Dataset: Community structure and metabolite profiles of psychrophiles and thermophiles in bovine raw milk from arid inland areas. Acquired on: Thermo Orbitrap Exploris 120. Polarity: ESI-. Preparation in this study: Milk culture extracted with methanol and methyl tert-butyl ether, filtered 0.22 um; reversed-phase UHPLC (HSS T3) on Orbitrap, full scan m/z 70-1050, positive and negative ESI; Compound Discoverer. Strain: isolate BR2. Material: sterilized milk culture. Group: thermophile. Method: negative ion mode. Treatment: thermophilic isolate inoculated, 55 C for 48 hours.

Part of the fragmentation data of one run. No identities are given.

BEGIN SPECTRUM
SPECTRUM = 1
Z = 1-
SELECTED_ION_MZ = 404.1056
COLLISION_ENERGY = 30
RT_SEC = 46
#ProductMz	Abund %
61.9886	100.0
100.2434	2.9
130.6582	3.1
304.5814	3.0
372.8134	3.1
END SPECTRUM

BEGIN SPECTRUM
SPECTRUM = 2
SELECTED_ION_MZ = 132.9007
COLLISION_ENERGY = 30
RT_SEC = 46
#ProductMz	Abund %
71.0142	6.4
73.9162	1.7
89.0243	2.5
115.0041	24.0
132.9007	100.0
END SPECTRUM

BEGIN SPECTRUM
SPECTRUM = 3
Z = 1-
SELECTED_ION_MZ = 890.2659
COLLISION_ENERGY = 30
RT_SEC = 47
#ProductMz	Abund %
179.0578	100.0
232.1488	70.6
268.0889	79.2
574.0627	85.0
868.4641	90.3
END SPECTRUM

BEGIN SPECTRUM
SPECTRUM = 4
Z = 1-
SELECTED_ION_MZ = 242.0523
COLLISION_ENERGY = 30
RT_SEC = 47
#ProductMz	Abund %
57.5125	31.8
61.9887	58.2
67.3651	37.8
75.7905	34.1
87.7724	34.7
111.0203	100.0
128.1223	33.8
131.7818	33.9
133.2169	36.0
END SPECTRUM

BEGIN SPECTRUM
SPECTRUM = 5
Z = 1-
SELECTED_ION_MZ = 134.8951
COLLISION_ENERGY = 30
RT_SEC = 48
#ProductMz	Abund %
134.8599	0.7
134.8682	0.8
134.8736	0.5
134.8952	100.0
134.9221	0.7
134.9397	0.7
END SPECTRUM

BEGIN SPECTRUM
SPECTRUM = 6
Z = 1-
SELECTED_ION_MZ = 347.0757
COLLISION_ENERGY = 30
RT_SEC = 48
#ProductMz	Abund %
59.9180	49.0
89.0247	100.0
101.0247	70.4
131.0356	65.8
149.0462	84.2
191.0567	53.9
END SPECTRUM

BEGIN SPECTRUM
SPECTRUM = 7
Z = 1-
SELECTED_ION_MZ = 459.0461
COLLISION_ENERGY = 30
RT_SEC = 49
#ProductMz	Abund %
55.7716	5.8
91.3545	6.9
116.9290	100.0
196.6503	6.5
END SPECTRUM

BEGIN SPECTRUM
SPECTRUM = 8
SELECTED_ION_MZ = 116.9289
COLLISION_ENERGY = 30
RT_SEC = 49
#ProductMz	Abund %
59.0140	3.3
71.0506	2.7
73.0298	3.6
99.9262	1.7
113.8772	0.9
113.9940	1.0
116.9291	100.0
END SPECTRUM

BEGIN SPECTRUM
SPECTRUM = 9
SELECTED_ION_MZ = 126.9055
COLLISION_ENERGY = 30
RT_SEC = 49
#ProductMz	Abund %
41.9986	3.4
45.9012	1.9
51.0424	1.7
83.0675	1.8
126.9056	100.0
END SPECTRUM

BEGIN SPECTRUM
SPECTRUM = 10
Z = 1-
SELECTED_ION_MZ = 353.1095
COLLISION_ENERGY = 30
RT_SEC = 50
#ProductMz	Abund %
51.2155	34.3
54.7695	33.2
62.3644	38.4
71.4039	37.3
79.4559	36.5
173.0461	100.0
177.1545	39.9
END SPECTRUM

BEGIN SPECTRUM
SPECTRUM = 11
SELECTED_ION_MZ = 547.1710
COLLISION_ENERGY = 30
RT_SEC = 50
#ProductMz	Abund %
131.9872	10.9
277.0765	26.4
367.1062	100.0
527.9212	14.9
END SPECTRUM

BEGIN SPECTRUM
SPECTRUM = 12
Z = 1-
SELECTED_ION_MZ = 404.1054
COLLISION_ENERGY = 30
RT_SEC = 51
#ProductMz	Abund %
61.9886	100.0
131.0112	1.1
142.0517	1.8
END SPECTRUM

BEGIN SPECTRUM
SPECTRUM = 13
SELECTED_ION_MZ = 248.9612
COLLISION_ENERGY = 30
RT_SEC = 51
#ProductMz	Abund %
57.6631	14.3
65.6534	11.1
84.3403	13.9
88.2255	12.3
102.3557	13.2
112.9858	100.0
228.4147	14.5
END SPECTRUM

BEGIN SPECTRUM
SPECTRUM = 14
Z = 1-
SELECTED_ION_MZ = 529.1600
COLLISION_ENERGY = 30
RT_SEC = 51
#ProductMz	Abund %
187.0425	53.8
324.9164	100.0
335.2289	41.4
529.1559	58.7
END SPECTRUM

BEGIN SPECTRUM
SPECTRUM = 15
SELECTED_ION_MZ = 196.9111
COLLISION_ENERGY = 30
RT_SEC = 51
#ProductMz	Abund %
86.0077	19.1
87.0038	100.0
126.9056	76.1
196.9107	12.2
END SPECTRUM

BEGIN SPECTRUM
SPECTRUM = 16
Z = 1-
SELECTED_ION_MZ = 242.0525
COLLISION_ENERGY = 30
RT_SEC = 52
#ProductMz	Abund %
53.9236	27.9
110.0254	100.0
153.0312	42.8
179.0422	30.3
229.0271	28.7
END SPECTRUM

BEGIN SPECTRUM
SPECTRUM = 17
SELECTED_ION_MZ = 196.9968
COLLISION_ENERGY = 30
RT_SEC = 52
#ProductMz	Abund %
86.0075	8.4
87.0038	100.0
196.9970	2.2
END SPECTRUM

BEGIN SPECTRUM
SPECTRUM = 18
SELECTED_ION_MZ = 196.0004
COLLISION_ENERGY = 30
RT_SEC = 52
#ProductMz	Abund %
86.0074	51.0
87.0038	100.0
196.0005	1.6
END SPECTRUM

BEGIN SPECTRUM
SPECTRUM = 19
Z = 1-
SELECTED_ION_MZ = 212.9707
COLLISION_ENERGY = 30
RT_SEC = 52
#ProductMz	Abund %
86.0074	11.6
87.0038	100.0
END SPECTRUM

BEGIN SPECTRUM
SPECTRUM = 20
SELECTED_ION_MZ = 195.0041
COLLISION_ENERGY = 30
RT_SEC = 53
#ProductMz	Abund %
86.0074	100.0
87.0038	49.4
195.0056	1.1
END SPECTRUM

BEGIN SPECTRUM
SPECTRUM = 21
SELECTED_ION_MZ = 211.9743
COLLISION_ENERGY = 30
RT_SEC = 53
#ProductMz	Abund %
62.1985	1.8
86.0074	51.0
87.0038	100.0
115.7662	1.4
END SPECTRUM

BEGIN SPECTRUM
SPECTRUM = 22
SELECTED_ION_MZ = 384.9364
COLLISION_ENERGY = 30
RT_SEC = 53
#ProductMz	Abund %
96.4497	8.1
112.9860	100.0
133.5503	7.6
151.2119	8.7
END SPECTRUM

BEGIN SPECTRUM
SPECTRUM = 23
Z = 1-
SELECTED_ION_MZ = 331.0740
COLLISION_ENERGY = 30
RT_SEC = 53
#ProductMz	Abund %
71.0645	87.6
87.6648	93.0
119.6375	85.7
168.7075	100.0
242.1957	98.7
END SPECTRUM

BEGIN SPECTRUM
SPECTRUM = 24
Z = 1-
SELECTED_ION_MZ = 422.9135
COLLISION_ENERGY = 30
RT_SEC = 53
#ProductMz	Abund %
103.9893	6.7
112.9863	12.1
218.9506	100.0
218.9750	10.2
276.1386	7.7
286.9405	14.6
290.2832	7.0
300.9393	6.9
END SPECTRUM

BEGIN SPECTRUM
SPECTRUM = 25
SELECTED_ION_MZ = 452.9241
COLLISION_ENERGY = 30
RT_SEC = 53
#ProductMz	Abund %
75.5583	13.0
106.1610	13.1
112.9862	100.0
134.0057	14.7
168.5338	13.0
187.4394	14.7
359.2663	13.7
END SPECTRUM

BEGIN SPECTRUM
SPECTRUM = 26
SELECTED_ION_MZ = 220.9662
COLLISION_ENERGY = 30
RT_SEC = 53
#ProductMz	Abund %
50.0707	34.7
87.0037	37.4
112.9862	100.0
END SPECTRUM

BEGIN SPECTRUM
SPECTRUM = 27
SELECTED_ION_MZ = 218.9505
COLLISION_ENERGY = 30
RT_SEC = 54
#ProductMz	Abund %
57.4134	17.4
60.8536	13.8
112.9862	100.0
113.2887	15.3
117.6070	15.9
END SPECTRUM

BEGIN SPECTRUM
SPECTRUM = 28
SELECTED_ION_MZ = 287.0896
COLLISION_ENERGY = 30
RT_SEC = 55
#ProductMz	Abund %
98.0813	10.5
112.9862	100.0
218.9516	36.6
226.2589	10.6
241.0859	11.0
END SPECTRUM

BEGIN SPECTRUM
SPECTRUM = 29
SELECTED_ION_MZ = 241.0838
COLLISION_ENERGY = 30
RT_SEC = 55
#ProductMz	Abund %
50.9149	94.1
53.8907	93.8
98.6483	96.8
117.6673	100.0
END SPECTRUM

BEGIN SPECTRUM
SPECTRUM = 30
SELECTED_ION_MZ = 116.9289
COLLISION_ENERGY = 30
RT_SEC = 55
#ProductMz	Abund %
41.0265	2.2
41.9798	2.2
71.0502	2.1
99.9264	4.4
116.9291	100.0
END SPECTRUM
